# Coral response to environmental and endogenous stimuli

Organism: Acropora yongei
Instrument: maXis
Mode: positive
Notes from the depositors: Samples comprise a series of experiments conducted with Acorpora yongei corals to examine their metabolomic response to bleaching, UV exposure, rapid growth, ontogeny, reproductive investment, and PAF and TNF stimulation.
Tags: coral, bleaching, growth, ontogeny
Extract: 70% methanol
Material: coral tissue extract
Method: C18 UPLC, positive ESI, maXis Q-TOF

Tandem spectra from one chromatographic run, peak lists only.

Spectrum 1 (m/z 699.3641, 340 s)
699.354 999
358.681 108
289.031 107
186.099 102
277.154 100
504.313 97
372.790 94
538.354 91
185.132 83
570.312 83
523.225 81
565.820 81
197.132 80
286.310 80

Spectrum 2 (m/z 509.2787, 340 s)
509.273 999
370.890 281
394.849 219
107.969 203
288.865 203
391.384 187
213.169 184
332.684 184
366.881 184
426.837 184
175.102 181
447.799 172
185.101 169
226.107 165

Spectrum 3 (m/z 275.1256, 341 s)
131.002 999
147.030 467
156.036 339
149.011 318
98.976 288
158.995 253
118.030 211
203.023 180
97.028 178
112.993 171
119.087 162
119.017 152
133.102 144
110.977 134

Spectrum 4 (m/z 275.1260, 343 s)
131.002 999
149.013 297
147.031 268
156.037 232
158.998 221
112.992 193
97.028 187
105.069 158
111.023 144
203.020 139
227.024 136
191.022 122
233.041 120
117.073 118

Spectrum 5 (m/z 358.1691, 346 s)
277.137 999
311.063 947
228.057 801
131.004 660
156.035 650
293.055 576
317.178 465
196.113 406
205.116 369
268.130 359
147.032 309
237.062 307
294.061 307
335.188 277

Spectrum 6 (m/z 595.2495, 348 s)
293.055 999
311.063 550
275.040 382
158.998 345
313.146 280
294.056 259
549.235 201
331.158 155
314.156 153
233.029 137
315.163 131
276.045 128
219.019 110
201.003 108

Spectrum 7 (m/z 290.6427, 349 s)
184.074 999
104.108 450
112.991 410
192.956 390
240.101 272
136.931 242
198.967 210
210.968 210
154.943 157
158.039 145
105.108 143
180.957 140
162.949 132
131.002 130

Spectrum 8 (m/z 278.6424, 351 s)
184.075 999
131.001 977
112.992 874
156.036 865
149.015 727
134.944 620
104.107 539
180.955 473
213.041 428
192.956 415
217.043 401
224.896 388
130.026 384
162.996 366

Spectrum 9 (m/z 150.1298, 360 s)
135.104 999
134.096 651
120.081 217
136.106 206
107.074 90
106.062 55
137.120 53
122.062 48
117.069 46
118.074 41
114.971 39
148.113 39
139.007 38
119.077 36

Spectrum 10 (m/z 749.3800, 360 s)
749.372 999
302.147 92
383.671 78
383.165 67
587.339 44
392.180 40
645.749 39
478.188 37
585.214 36
385.673 34
565.172 34
381.856 33
713.394 32
145.100 32

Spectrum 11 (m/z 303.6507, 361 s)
184.074 999
240.099 478
104.107 433
125.000 390
162.946 310
181.027 290
112.991 275
109.099 215
241.103 200
265.108 188
260.029 183
273.916 180
231.037 175
281.932 173

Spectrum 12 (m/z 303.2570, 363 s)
104.107 999
184.073 726
162.949 360
180.955 334
95.087 305
136.931 280
183.049 276
184.957 273
240.099 273
166.061 270
112.992 263
192.960 263
248.945 257
159.118 254

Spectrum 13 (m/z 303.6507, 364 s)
184.072 999
104.106 463
112.990 419
162.946 382
192.957 271
240.097 261
210.967 235
158.038 175
180.956 168
181.025 155
228.977 149
236.984 149
125.000 126
265.103 122

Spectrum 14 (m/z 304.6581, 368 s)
184.073 999
131.084 541
240.100 437
104.107 319
125.001 293
112.991 243
188.002 214
184.036 196
269.919 188
180.959 186
266.110 183
167.033 180
181.026 170
226.026 170

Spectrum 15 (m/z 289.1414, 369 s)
131.000 999
187.042 401
149.012 267
197.098 250
227.028 247
95.083 244
147.032 235
237.895 235
156.032 228
171.090 225
169.009 212
93.100 196
135.037 196
233.044 196

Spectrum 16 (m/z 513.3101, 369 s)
243.211 999
261.223 773
233.226 404
163.151 387
177.165 366
187.146 363
95.085 342
119.085 335
178.168 329
173.132 280
277.144 253
380.309 243
384.973 229
107.092 222

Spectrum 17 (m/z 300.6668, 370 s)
104.108 999
132.101 598
234.138 412
191.038 381
175.102 314
117.073 304
112.991 294
162.083 287
185.139 287
159.092 263
242.953 253
144.916 246
204.077 243
232.927 233

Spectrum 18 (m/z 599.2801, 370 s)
293.053 999
275.043 533
317.179 522
553.267 442
219.016 377
377.202 355
158.995 331
173.017 326
554.263 283
215.025 280
237.031 264
335.192 240
177.008 232
389.021 191

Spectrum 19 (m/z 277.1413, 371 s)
131.002 999
156.035 340
149.010 333
147.032 177
132.004 149
152.955 135
107.084 122
98.977 117
161.012 116
215.030 109
99.994 103
203.029 96
105.070 94
217.036 94

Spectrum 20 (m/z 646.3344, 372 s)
367.195 999
104.107 591
387.294 361
525.290 329
290.084 280
388.292 259
470.297 236
155.011 215
107.085 207
529.135 201
544.376 189
189.237 186
398.150 186
373.167 181

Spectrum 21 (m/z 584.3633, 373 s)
525.283 999
526.289 217
104.107 208
544.369 170
481.259 157
513.297 154
367.193 138
336.188 115
533.262 109
552.333 108
459.245 103
302.671 97
184.076 96
438.823 92

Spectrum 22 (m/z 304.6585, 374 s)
184.074 999
162.948 430
212.916 398
192.956 347
210.973 315
136.931 299
105.066 283
133.098 283
240.103 280
167.049 244
135.123 235
183.030 235
186.928 231
158.092 228

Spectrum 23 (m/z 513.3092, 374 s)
513.303 999
478.316 165
310.361 144
212.060 138
184.095 131
277.147 129
385.895 123
384.907 121
453.277 119
184.071 117
104.106 115
239.091 110
362.961 108
394.813 108

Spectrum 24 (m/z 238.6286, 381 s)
136.931 999
118.921 453
154.942 244
174.946 165
194.973 160
102.926 105
199.992 93
217.077 93
225.969 90
192.937 89
207.084 88
151.011 84
162.954 79
176.964 78

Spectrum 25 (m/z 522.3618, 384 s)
184.072 999
104.106 366
127.037 201
367.887 169
125.004 157
119.083 152
170.160 152
244.955 147
406.946 147
255.135 142
445.274 140
243.052 137
322.900 137
401.456 135

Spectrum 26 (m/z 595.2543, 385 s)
184.074 999
282.979 625
535.227 481
495.244 354
246.958 349
313.213 341
389.293 325
439.820 312
555.288 275
208.000 267
577.248 259
124.988 255
177.091 255
295.189 255

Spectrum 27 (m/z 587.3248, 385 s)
587.317 999
402.366 49
507.230 39
104.103 35
215.012 35
377.399 34
201.006 33
515.132 33
391.029 32
389.315 32
175.044 31
443.274 31
302.131 30
427.272 30

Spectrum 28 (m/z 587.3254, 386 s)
587.321 999
485.272 153
104.108 144
425.267 144
161.129 136
177.165 136
503.914 130
378.885 119
173.017 113
355.202 111
182.998 107
184.068 107
140.142 103
390.899 100

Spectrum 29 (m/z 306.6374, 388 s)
136.932 999
210.967 753
192.958 589
228.979 504
184.075 390
131.082 349
154.942 347
118.921 335
112.989 244
104.108 220
211.961 210
176.083 190
121.099 188
133.102 176

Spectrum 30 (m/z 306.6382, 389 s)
136.930 999
210.967 917
184.071 555
104.106 368
192.957 349
121.124 263
285.115 254
154.944 231
246.089 231
121.102 225
178.069 216
293.125 212
269.102 206
158.934 200

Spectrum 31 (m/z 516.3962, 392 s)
516.389 999
132.102 381
185.036 268
324.856 234
141.025 219
383.455 215
158.969 207
301.063 204
363.071 204
200.947 200
224.917 200
347.058 200
104.108 196
380.845 196

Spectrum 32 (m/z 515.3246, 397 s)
515.317 999
435.164 72
481.953 67
358.985 64
387.835 64
456.391 64
112.923 61
450.839 61
191.023 60
269.137 59
298.100 58
384.838 56
428.168 55
335.884 54

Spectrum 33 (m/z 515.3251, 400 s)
515.319 999
360.836 152
423.312 128
356.915 119
333.941 111
340.861 110
352.874 106
249.115 102
323.173 102
513.530 100
402.394 95
439.803 95
376.890 93
377.206 91

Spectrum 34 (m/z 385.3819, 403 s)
324.326 999
325.328 243
326.328 195
323.981 117
107.085 112
336.874 111
324.232 96
223.151 93
240.866 93
382.875 93
288.885 88
292.890 88
109.101 84
149.036 83

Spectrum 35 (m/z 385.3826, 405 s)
324.326 999
325.326 359
109.101 141
372.843 96
305.176 95
279.854 93
171.049 90
136.940 89
244.880 86
121.026 79
96.925 78
269.932 78
204.928 69
141.025 68

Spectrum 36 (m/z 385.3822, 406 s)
324.324 999
325.326 195
302.875 125
190.922 110
230.929 99
224.008 96
324.386 96
208.048 94
367.202 94
206.932 89
239.189 84
186.922 80
299.119 80
320.908 80

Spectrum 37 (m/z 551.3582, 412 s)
551.354 999
432.840 171
118.073 161
396.816 159
249.146 154
345.196 149
444.318 149
468.777 144
256.125 141
277.177 121
367.029 117
330.907 114
334.850 114
402.778 114

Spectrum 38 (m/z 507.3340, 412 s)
507.326 999
418.840 129
294.039 122
473.212 118
109.107 116
392.862 116
396.836 107
344.874 104
301.140 100
319.875 98
408.023 98
199.101 95
214.120 89
104.112 86

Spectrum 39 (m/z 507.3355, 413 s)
373.231 999
192.017 776
194.935 712
386.207 712
398.924 680
355.863 659
236.929 627
327.184 616
371.879 616
396.828 595
382.968 585
235.134 553
374.235 542
127.034 489

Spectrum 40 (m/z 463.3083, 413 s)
380.852 999
149.051 927
327.152 913
407.014 913
232.104 885
348.865 856
223.141 828
337.171 828
98.984 799
352.888 799
260.921 785
383.155 785
123.086 770
171.064 770

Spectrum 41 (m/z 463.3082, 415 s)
294.315 999
312.324 307
463.305 304
392.294 114
295.322 113
199.022 54
234.902 54
99.004 53
419.186 53
444.230 53
448.324 53
364.319 50
207.136 49
351.152 49

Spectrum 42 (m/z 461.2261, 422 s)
341.179 999
342.180 229
162.946 155
197.056 148
176.985 140
269.154 130
347.366 126
359.190 124
360.198 124
378.328 113
326.181 111
241.077 109
298.906 103
314.872 103

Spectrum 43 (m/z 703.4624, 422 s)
327.193 999
399.247 743
328.197 511
158.961 121
545.706 120
320.124 112
544.791 86
403.253 80
292.359 79
411.258 77
511.759 77
401.239 76
446.865 76
626.145 73

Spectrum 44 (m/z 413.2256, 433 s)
311.187 999
312.184 404
293.174 336
164.918 217
314.854 217
301.885 211
135.120 200
291.101 197
300.100 190
317.214 190
297.905 184
152.160 180
350.854 177
352.877 177

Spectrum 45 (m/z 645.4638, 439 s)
645.456 999
104.107 561
354.218 417
317.194 366
257.123 335
577.655 325
105.105 309
544.935 304
558.774 304
625.523 299
132.104 283
356.912 268
389.190 258
133.104 247

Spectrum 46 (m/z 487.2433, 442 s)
367.194 999
368.198 273
403.288 118
369.200 100
385.209 60
368.262 59
207.047 55
179.043 52
318.034 51
349.207 49
349.979 49
437.186 48
109.101 47
177.049 47

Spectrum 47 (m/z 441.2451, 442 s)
385.206 999
385.133 913
324.885 885
347.388 885
239.088 785
295.180 785
169.015 742
359.239 742
139.011 714
149.027 685
368.212 685
187.116 671
341.192 657
376.886 657

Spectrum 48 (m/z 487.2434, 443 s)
367.194 999
368.198 214
363.898 169
377.285 166
421.836 164
204.003 161
471.121 161
385.202 159
312.139 153
386.181 151
311.232 148
330.915 145
349.265 145
158.969 137

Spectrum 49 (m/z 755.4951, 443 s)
353.209 999
354.202 219
425.263 145
638.744 111
386.236 89
339.100 86
599.396 83
508.779 81
617.783 79
410.089 78
455.893 73
350.941 71
640.884 71
684.696 71

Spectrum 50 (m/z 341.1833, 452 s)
133.098 999
193.051 952
119.084 888
165.024 841
183.033 818
105.002 794
205.054 747
110.976 695
215.058 672
223.063 672
166.034 666
197.050 660
273.110 660
111.985 619

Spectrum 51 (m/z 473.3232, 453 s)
341.178 999
342.183 446
233.085 294
213.160 249
342.082 249
109.105 235
93.069 225
147.111 221
121.101 218
353.225 214
93.087 207
280.930 200
119.081 197
199.146 197

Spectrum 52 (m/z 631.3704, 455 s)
237.163 999
149.096 945
211.148 911
125.097 646
319.204 605
171.116 554
121.066 551
157.100 531
225.126 508
173.133 504
553.325 495
149.059 484
238.161 450
145.103 446

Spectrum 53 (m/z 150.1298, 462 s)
135.104 999
134.096 540
120.081 165
136.108 137
150.128 131
91.053 29
107.075 29
121.084 27
106.064 23
105.057 21

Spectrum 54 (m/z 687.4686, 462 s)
355.222 999
356.226 598
357.222 177
106.960 149
402.035 135
371.204 120
548.844 110
226.948 108
307.224 102
174.936 100
483.139 100
604.732 100
617.307 96
654.344 96

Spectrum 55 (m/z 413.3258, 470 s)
367.193 999
368.195 571
413.327 192
237.074 185
147.987 173
105.073 157
174.135 143
217.104 136
230.945 136
297.295 136
195.097 133
367.281 129
236.070 126
331.217 122

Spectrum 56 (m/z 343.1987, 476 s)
343.197 999
135.086 224
251.106 180
175.042 168
183.033 165
193.054 136
131.084 128
298.108 128
227.075 121
226.919 119
196.961 114
133.035 113
264.098 111
203.072 108

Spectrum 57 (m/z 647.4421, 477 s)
343.193 999
361.204 396
344.199 232
320.217 102
334.884 101
291.214 99
362.229 99
198.142 98
357.232 96
332.259 91
225.165 90
364.240 88
288.909 84
321.190 84

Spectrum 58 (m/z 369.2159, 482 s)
369.211 999
143.008 260
167.040 260
159.115 236
305.170 236
205.051 219
147.114 216
184.098 203
134.977 199
343.159 189
110.977 186
140.999 186
205.085 182
317.889 182

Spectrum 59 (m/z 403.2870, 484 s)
385.269 999
363.287 251
124.020 180
283.267 162
159.125 157
242.925 146
179.143 131
268.006 131
145.100 128
180.150 118
294.036 118
308.223 115
335.186 115
234.119 112

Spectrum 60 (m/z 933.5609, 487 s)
553.252 999
554.250 293
476.290 106
508.803 99
789.170 92
663.205 90
555.265 88
803.734 81
403.279 79
554.565 78
330.902 72
470.876 69
586.825 69
404.291 64
